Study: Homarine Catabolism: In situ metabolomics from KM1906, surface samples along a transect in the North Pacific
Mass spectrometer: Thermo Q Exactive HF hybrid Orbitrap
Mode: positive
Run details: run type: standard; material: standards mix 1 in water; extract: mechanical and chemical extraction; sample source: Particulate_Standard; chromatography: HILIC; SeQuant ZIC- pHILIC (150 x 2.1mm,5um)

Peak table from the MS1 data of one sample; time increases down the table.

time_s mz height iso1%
921 424.263 4.4e4 -
921 247.960 2.6e4 -
921 63.064 2.6e4 -
922 73.532 1.1e5 -
922 90.526 8.4e4 -
922 113.071 3.4e4 -
923 334.090 6.6e4 -
923 174.113 5.7e4 -
923 212.938 4.5e4 -
923 142.123 3.4e4 -
923 110.060 2.9e4 -
924 105.114 5.7e4 -
924 111.056 5.6e4 -
924 501.914 5.0e4 -
924 208.127 3.4e4 -
924 272.143 3.2e4 -
925 138.027 7.7e4 -
925 112.051 5.7e4 -
925 101.108 3.9e4 -
925 239.964 3.7e4 -
925 454.960 3.3e4 -
926 213.077 4.4e4 -
926 353.936 3.1e4 -
926 290.269 3.0e4 -
927 103.832 3.5e4 -
927 99.067 2.8e4 -
928 241.155 4.2e4 -
928 89.060 3.3e4 -
928 60.082 6.8e4 -
928 190.050 4.2e4 -
928 217.007 3.0e4 -
928 187.126 2.9e4 -
928 267.977 2.8e4 -
929 144.031 2.6e4 -
930 183.034 3.8e4 -
930 99.988 3.7e4 -
930 142.048 3.7e4 -
930 262.050 3.6e4 -
930 340.083 3.3e4 -
930 605.893 2.4e4 -
931 105.074 3.4e4 -
931 99.041 3.1e4 -
931 215.019 2.7e4 -
932 199.181 4.8e4 -
933 106.114 3.6e4 -
933 93.041 3.6e4 -
933 98.978 2.4e4 -
934 73.532 1.0e5 -
934 112.076 3.2e4 -
934 144.138 2.6e4 -
934 73.065 2.3e4 -
935 370.991 2.9e4 -
936 173.081 3.0e4 -
937 81.045 7.6e4 -
937 272.143 3.0e4 -
938 392.288 4.9e4 -
938 141.114 4.2e4 -
938 340.083 4.1e4 -
938 157.134 4.1e4 -
938 140.067 3.6e4 -
938 229.199 3.1e4 -
938 240.142 3.1e4 -
938 142.996 2.8e4 -
938 87.092 2.6e4 -
940 500.949 3.2e4 -
940 416.979 2.4e4 -
941 236.953 3.6e4 -
941 110.060 3.2e4 -
941 211.097 2.9e4 -
943 88.051 3.2e4 -
943 86.097 3.0e4 -
944 245.115 1.2e5 -
944 159.065 3.3e4 -
944 239.964 3.3e4 -
944 217.006 3.1e4 -
944 242.996 3.0e4 -
944 214.971 2.8e4 -
944 234.185 2.7e4 -
944 396.395 2.5e4 -
944 272.143 2.5e4 -
944 141.014 2.5e4 -
945 246.107 4.6e4 -
945 343.296 4.4e4 -
945 117.074 4.3e4 -
945 212.165 4.0e4 -
945 499.952 3.6e4 -
945 439.995 3.2e4 -
946 101.028 4.3e4 -
946 166.050 3.4e4 -
946 208.128 2.4e4 -
947 501.914 3.3e4 -
947 101.028 4.6e4 -
947 164.111 2.9e4 -
948 77.039 6.0e4 -
948 397.972 2.8e4 -
948 254.999 2.7e4 -
948 179.054 2.7e4 -
948 74.033 2.6e4 -
950 134.101 5.8e4 -
950 171.138 3.8e4 -
951 95.546 4.9e4 -
951 304.992 2.9e4 -
952 207.098 3.5e4 -
952 340.348 2.8e4 -
953 424.264 3.8e4 -
953 130.086 2.4e4 -
954 144.102 4.0e4 -
954 195.123 2.9e4 -
954 175.990 2.6e4 -
955 227.234 5.5e4 -
955 83.038 5.4e4 -
955 247.961 3.0e4 -
955 544.939 2.9e4 -
955 353.936 2.9e4 -
955 107.086 2.6e4 -
955 123.396 2.6e4 -
956 181.122 3.1e4 -
956 227.024 2.8e4 -
956 172.153 2.7e4 -
957 145.097 5.8e4 -
957 101.028 3.5e4 -
957 98.978 3.2e4 -
957 112.076 3.1e4 -
957 108.058 2.5e4 -
957 97.001 2.5e4 -
957 122.687 2.4e4 -
958 196.093 6.9e4 -
958 164.136 2.9e4 -
958 169.122 2.9e4 -
958 199.053 2.7e4 -
958 146.118 2.6e4 -
958 123.113 2.5e4 -
958 146.081 2.5e4 -
959 184.075 3.2e4 -
959 370.991 3.1e4 -
959 142.123 3.0e4 -
959 84.064 3.0e4 -
960 265.112 4.0e4 -
960 122.097 3.6e4 -
960 267.977 3.0e4 -
961 128.071 8.7e4 -
961 241.155 2.8e4 -
962 105.034 3.7e4 -
962 260.009 3.1e4 -
962 229.199 3.0e4 -
962 84.045 2.8e4 -
963 226.104 5.9e4 -
963 159.008 4.1e4 -
963 77.039 4.1e4 -
963 166.050 3.1e4 -
963 416.979 3.0e4 -
963 314.147 2.7e4 -
964 230.140 3.1e4 -
964 120.056 3.1e4 -
964 290.269 2.8e4 -
964 135.102 2.7e4 -
964 122.969 2.6e4 -
964 121.029 2.4e4 -
965 60.058 1.2e5 -
965 115.087 9.5e4 -
965 99.067 3.6e4 -
965 159.022 3.2e4 -
965 272.143 2.7e4 -
966 161.096 5.0e4 -
966 101.028 4.9e4 -
966 234.134 2.7e4 -
967 86.097 4.0e4 -
967 239.964 3.4e4 -
967 195.122 2.5e4 -
967 197.995 3.7e4 -
967 118.123 3.6e4 -
967 167.107 3.5e4 -
967 183.035 2.4e4 -
968 137.984 6.7e4 -
968 278.995 4.4e4 -
968 93.041 3.1e4 -
968 340.083 3.1e4 -
969 139.123 3.8e4 -
970 499.952 3.9e4 -
970 438.998 3.6e4 -
970 144.102 3.6e4 -
970 205.086 2.4e4 -
971 101.060 3.1e4 -
971 213.972 2.8e4 -
971 153.091 2.6e4 -
972 261.006 4.5e4 -
972 219.990 3.5e4 -
972 89.060 3.1e4 -
972 198.185 2.7e4 -
972 122.072 2.5e4 -
973 397.972 2.9e4 -
973 236.953 2.8e4 -
973 314.147 2.8e4 -
975 343.154 4.0e4 -
975 262.050 3.3e4 -
975 316.000 3.0e4 -
975 179.054 2.5e4 -
975 183.102 2.4e4 -
976 145.028 3.0e4 -
976 90.092 4.4e4 -
976 398.968 3.0e4 -
976 304.992 2.8e4 -
976 354.099 2.5e4 -
976 523.896 2.4e4 -
977 109.102 4.0e4 -
977 161.096 3.9e4 -
977 382.130 3.6e4 -
977 375.117 2.4e4 -
978 415.982 3.9e4 -
978 213.077 3.1e4 -
978 243.017 2.9e4 -
978 131.118 2.8e4 -
978 223.021 2.4e4 -
978 247.961 2.4e4 -
979 189.135 7.2e4 -
979 101.028 4.3e4 -
979 85.051 3.6e4 -
979 199.053 3.5e4 -
979 202.144 2.7e4 -
979 327.001 2.6e4 -
979 122.687 2.4e4 -
980 353.936 3.3e4 -
980 497.919 3.0e4 -
980 126.066 2.5e4 -
980 227.024 2.5e4 -
981 123.112 2.9e4 -
982 416.979 3.2e4 -
982 98.990 3.1e4 -
982 73.066 2.4e4 -
984 83.039 4.5e4 -
984 60.067 3.9e4 -
984 159.065 3.0e4 -
985 394.007 3.6e4 -
985 100.040 2.6e4 -
986 211.097 4.0e4 -
986 140.067 3.2e4 -
986 181.122 3.0e4 -
986 272.143 2.9e4 -
986 236.953 2.6e4 -
986 304.248 2.5e4 -
986 302.998 2.5e4 -
986 102.092 1.1e5 -
986 142.048 4.3e4 -
986 101.028 4.2e4 -
986 103.087 3.2e4 -
986 503.913 3.2e4 -
986 102.128 3.1e4 -
986 397.972 3.1e4 -
986 141.014 2.9e4 -
986 155.107 2.8e4 -
986 102.029 2.4e4 -
987 157.170 3.8e4 -
987 123.396 2.6e4 -
988 227.237 3.8e4 -
988 67.042 2.7e4 -
989 188.923 3.1e4 -
989 212.165 2.5e4 -
990 398.968 3.5e4 -
991 214.971 3.3e4 -
991 213.077 2.4e4 -
992 183.034 3.2e4 -
992 169.122 2.8e4 -
992 227.024 2.6e4 -
992 354.978 2.5e4 -
993 191.957 3.0e4 -
994 360.181 3.1e4 -
994 88.051 3.0e4 -
994 93.041 2.9e4 -
994 497.920 2.6e4 -
995 199.181 3.5e4 -
995 498.916 2.6e4 -
995 174.993 2.4e4 -
996 102.536 4.4e4 -
996 179.054 3.3e4 -
996 201.018 3.0e4 -
996 131.118 2.6e4 -
996 153.033 2.5e4 -
997 217.006 2.8e4 -
998 101.060 3.3e4 -
998 142.996 2.9e4 -
998 87.092 2.4e4 -
999 91.030 4.6e4 -
999 181.048 3.3e4 -
999 71.050 2.4e4 -
1000 95.024 9.1e4 -
1000 101.028 4.8e4 -
1000 171.138 3.7e4 -
1000 167.107 3.0e4 -
1000 212.165 3.0e4 -
1000 247.960 2.7e4 -
1000 453.928 2.5e4 -
1000 62.983 2.4e4 -
1000 98.978 2.4e4 -
1002 230.085 3.4e4 -
1002 93.041 3.0e4 -
1002 101.108 2.7e4 -
1003 126.035 4.2e4 -
1004 503.913 3.4e4 -
1004 398.968 3.1e4 -
1004 135.102 2.8e4 -
1004 234.134 2.4e4 -
1004 228.019 2.4e4 -
1006 142.123 3.3e4 -
1006 122.687 2.7e4 -
1006 77.039 4.6e4 -
1006 260.009 4.0e4 -
1006 454.961 3.4e4 -
1006 144.031 3.0e4 -
1007 314.147 2.6e4 -
1007 153.091 2.6e4 -
1007 188.924 2.5e4 -
1008 102.128 3.2e4 -
1008 543.942 3.0e4 -
1008 84.064 2.9e4 -
1008 236.953 2.7e4 -
1009 60.058 1.2e5 -
1009 90.526 7.6e4 -
1009 208.127 2.8e4 -
1009 201.018 2.6e4 -
1010 227.237 4.3e4 -
1010 329.965 3.9e4 -
1010 74.033 2.8e4 -
1010 156.991 2.4e4 -
1011 230.140 2.9e4 -
1011 103.552 2.6e4 -
1012 503.913 2.5e4 -
1013 88.113 5.1e4 -
1013 197.995 3.3e4 -
1013 103.087 2.9e4 -
1013 167.107 2.8e4 -
1013 85.051 2.7e4 -
1013 243.017 2.4e4 -
1014 83.536 6.6e4 -
1014 218.003 3.6e4 -
1014 215.019 3.1e4 -
1014 254.999 3.0e4 -
1015 227.234 4.9e4 -
1015 105.045 4.8e4 -
1015 304.992 3.0e4 -
1015 97.065 2.9e4 -
1015 499.952 2.6e4 -
1016 101.028 4.3e4 -
1016 439.995 3.9e4 -
1016 159.008 3.9e4 -
1016 155.107 3.5e4 -
1016 262.050 3.3e4 -
1016 239.964 3.1e4 -
1016 202.040 3.0e4 -
1016 169.122 2.8e4 -
1016 99.988 2.8e4 -
1016 128.107 2.7e4 -
1016 199.054 2.6e4 -
1016 239.128 2.4e4 -
1016 290.269 3.6e4 -
1016 143.040 3.6e4 -
1016 60.067 2.6e4 -
1017 141.014 3.1e4 -
1017 227.024 2.5e4 -
1017 179.054 2.4e4 -
1018 164.137 2.6e4 -
1019 183.034 3.5e4 -
1019 151.112 2.5e4 -
1020 104.107 1.1e5 -
1020 544.939 3.1e4 -
1020 247.961 2.9e4 -
1020 127.076 2.6e4 -
1020 84.064 2.6e4 -
1021 229.199 3.3e4 -
1021 88.051 3.1e4 -
1021 126.066 3.0e4 -
1021 116.953 2.5e4 -
1021 84.056 2.5e4 -
1022 242.996 3.0e4 -
1022 86.097 3.0e4 -
1022 141.091 2.5e4 -
1022 309.992 2.4e4 -
1023 144.138 3.6e4 -
1024 269.163 5.0e4 -
1024 213.077 4.3e4 -
1024 142.123 3.1e4 -
1024 272.143 2.9e4 -
1024 214.971 2.9e4 -
1024 137.056 2.5e4 -
1024 101.108 2.4e4 -
1025 497.919 2.7e4 -
1026 503.912 3.4e4 -
1026 83.039 3.4e4 -
1026 184.075 4.3e4 -
1027 142.048 3.7e4 -
1027 236.953 3.4e4 -
1027 523.896 3.0e4 -
1027 98.097 2.5e4 -
1027 87.092 2.4e4 -
1027 368.958 2.4e4 -
1029 135.085 4.4e4 -
1029 454.961 3.8e4 -
1029 98.978 3.5e4 -
1029 151.097 2.7e4 -
1030 81.521 3.7e4 -
1030 99.067 3.5e4 -
